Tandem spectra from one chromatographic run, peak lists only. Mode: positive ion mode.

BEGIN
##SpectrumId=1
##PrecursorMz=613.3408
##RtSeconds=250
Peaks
303.051 = 4
613.341 = 100
END

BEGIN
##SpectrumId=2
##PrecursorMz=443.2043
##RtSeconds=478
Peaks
142.939 = 21
144.935 = 5
363.249 = 10
437.189 = 5
443.206 = 100
END

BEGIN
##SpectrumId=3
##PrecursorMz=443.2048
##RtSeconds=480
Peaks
142.939 = 21
364.251 = 3
443.205 = 100
END

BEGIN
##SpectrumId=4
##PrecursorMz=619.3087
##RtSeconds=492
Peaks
499.366 = 8
619.307 = 100
END

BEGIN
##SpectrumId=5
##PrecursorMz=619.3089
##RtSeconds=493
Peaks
499.359 = 10
619.310 = 100
END

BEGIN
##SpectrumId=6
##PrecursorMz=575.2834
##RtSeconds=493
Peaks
265.100 = 4
455.338 = 6
575.284 = 100
END

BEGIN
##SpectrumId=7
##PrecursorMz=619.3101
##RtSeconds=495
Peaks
499.359 = 7
500.362 = 2
501.357 = 2
539.352 = 3
617.369 = 1
619.309 = 100
END

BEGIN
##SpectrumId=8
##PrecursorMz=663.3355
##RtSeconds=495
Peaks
543.385 = 4
663.336 = 100
END

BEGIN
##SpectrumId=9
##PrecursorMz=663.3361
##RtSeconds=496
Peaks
543.388 = 7
544.387 = 2
663.338 = 100
END

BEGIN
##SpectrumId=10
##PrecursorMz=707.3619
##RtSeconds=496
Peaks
587.412 = 4
606.419 = 2
607.437 = 2
707.362 = 100
END

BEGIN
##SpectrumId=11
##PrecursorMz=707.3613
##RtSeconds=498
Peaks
587.414 = 4
588.415 = 2
606.435 = 2
607.430 = 3
705.483 = 2
707.362 = 100
END

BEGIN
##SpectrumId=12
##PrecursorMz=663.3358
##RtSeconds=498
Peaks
133.085 = 5
543.384 = 6
663.335 = 100
END

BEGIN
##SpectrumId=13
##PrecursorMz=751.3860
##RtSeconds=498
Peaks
631.433 = 5
649.439 = 5
650.448 = 7
651.451 = 5
751.388 = 100
END

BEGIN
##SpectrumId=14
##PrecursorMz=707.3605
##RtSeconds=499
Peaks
587.412 = 5
707.360 = 100
END

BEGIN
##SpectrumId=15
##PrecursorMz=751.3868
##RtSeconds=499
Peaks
651.454 = 9
751.386 = 100
END

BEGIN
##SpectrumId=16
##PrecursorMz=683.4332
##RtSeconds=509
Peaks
133.086 = 4
683.435 = 100
END

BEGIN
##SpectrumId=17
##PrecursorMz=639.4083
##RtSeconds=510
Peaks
553.282 = 3
639.409 = 100
END

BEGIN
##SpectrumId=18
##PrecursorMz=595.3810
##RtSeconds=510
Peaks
509.277 = 3
595.382 = 100
END

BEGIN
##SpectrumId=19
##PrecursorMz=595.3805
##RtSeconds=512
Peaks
509.271 = 3
595.380 = 100
END

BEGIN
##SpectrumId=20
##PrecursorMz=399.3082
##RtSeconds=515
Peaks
309.278 = 44
310.311 = 24
311.306 = 5
397.288 = 8
399.307 = 100
END

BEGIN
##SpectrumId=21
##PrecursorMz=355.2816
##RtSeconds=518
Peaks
216.235 = 10
309.324 = 7
324.326 = 4
353.263 = 7
353.353 = 76
355.283 = 100
END

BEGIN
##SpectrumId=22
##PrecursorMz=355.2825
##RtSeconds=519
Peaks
216.233 = 3
353.263 = 4
353.352 = 41
355.281 = 100
END

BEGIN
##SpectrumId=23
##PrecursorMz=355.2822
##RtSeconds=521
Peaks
353.352 = 27
355.282 = 100
END

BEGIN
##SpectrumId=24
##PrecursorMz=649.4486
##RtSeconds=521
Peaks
649.450 = 100
END

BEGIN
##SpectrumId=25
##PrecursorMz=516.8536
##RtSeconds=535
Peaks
133.085 = 100
144.078 = 56
177.113 = 56
289.169 = 71
375.204 = 56
END

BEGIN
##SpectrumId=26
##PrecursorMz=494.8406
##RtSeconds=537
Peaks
133.088 = 50
144.076 = 27
166.095 = 33
177.112 = 34
221.139 = 36
333.191 = 31
377.217 = 41
427.208 = 100
END

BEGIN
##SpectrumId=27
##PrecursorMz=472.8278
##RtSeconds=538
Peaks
133.085 = 54
177.111 = 100
333.189 = 71
377.218 = 77
END

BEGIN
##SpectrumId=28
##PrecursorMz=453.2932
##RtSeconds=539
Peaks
133.087 = 13
177.111 = 7
453.293 = 100
END

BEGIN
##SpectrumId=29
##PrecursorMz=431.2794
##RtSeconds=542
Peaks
297.277 = 5
311.294 = 100
312.298 = 28
429.321 = 8
431.279 = 9
END

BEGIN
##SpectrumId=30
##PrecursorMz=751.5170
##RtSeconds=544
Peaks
751.517 = 100
END

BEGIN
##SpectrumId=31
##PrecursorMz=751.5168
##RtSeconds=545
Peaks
751.518 = 100
END

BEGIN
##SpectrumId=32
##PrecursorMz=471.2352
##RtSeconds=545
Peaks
142.938 = 21
391.278 = 9
471.236 = 100
END

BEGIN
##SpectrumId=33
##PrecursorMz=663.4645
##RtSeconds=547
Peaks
133.086 = 1
663.465 = 100
END

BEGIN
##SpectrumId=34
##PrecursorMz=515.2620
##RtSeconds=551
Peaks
395.315 = 5
435.306 = 7
515.261 = 100
END

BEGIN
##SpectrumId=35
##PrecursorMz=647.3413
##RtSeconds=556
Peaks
527.388 = 5
647.341 = 100
END

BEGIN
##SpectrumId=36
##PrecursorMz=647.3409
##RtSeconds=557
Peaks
133.089 = 4
527.388 = 8
647.341 = 100
END

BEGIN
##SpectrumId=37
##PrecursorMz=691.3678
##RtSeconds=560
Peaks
571.421 = 8
572.417 = 5
691.365 = 100
END

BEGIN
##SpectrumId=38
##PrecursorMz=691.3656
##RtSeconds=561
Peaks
571.413 = 5
691.367 = 100
END

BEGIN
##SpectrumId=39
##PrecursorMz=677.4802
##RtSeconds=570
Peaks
677.480 = 100
END

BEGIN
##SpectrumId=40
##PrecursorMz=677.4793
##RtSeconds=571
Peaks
677.478 = 100
END

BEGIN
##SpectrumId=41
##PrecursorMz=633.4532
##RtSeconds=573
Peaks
134.090 = 2
633.454 = 100
END

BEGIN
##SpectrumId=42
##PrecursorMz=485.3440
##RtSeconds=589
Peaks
133.086 = 5
177.112 = 5
485.344 = 100
END

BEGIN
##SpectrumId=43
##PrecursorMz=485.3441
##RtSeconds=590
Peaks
133.085 = 4
144.076 = 4
481.257 = 5
485.345 = 100
END

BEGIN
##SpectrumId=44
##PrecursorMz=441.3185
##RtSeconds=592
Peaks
441.318 = 100
END

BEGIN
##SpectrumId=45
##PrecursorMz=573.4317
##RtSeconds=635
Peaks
573.432 = 100
END

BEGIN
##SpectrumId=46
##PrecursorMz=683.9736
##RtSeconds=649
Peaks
133.085 = 100
144.075 = 48
166.094 = 56
177.114 = 46
377.218 = 33
END

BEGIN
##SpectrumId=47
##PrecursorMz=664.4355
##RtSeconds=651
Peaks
133.089 = 5
144.076 = 7
177.111 = 8
188.103 = 5
210.118 = 7
221.138 = 5
421.230 = 7
664.437 = 100
END

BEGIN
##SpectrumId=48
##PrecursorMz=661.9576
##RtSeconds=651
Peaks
133.087 = 72
144.076 = 100
177.113 = 55
221.141 = 38
232.127 = 47
377.212 = 44
471.351 = 37
END

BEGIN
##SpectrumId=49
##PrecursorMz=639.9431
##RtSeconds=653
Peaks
133.087 = 24
144.077 = 100
166.088 = 30
177.111 = 26
188.101 = 42
377.211 = 25
419.228 = 40
END

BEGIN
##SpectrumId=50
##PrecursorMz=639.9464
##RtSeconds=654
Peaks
133.085 = 100
144.076 = 61
177.112 = 59
188.100 = 61
END

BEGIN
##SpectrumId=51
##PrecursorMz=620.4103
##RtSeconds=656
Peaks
144.079 = 6
177.115 = 4
333.185 = 4
377.220 = 4
620.411 = 100
END

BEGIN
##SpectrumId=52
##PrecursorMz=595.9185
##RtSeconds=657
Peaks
133.085 = 39
144.077 = 55
166.093 = 41
177.111 = 100
221.135 = 30
269.249 = 38
333.192 = 32
END

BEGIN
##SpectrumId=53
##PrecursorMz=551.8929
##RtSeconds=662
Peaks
133.086 = 61
144.075 = 100
177.114 = 82
377.216 = 63
525.283 = 85
END

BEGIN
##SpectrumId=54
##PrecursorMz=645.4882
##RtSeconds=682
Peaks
645.490 = 100
END

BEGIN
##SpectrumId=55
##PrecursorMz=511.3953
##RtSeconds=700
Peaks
509.545 = 3
511.396 = 100
END

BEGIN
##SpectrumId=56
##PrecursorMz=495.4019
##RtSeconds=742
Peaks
311.297 = 4
495.401 = 100
END

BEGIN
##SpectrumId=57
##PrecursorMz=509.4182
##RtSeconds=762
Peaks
509.417 = 100
END

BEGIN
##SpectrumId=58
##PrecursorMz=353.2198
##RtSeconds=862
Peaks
124.087 = 12
148.087 = 59
149.091 = 7
230.140 = 100
231.142 = 17
271.163 = 5
END

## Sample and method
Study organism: Homo sapiens
MS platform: maXis
Preparation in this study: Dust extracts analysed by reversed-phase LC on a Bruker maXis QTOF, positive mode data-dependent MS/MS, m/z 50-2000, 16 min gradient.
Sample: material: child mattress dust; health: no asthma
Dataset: Mattress Dust
Repository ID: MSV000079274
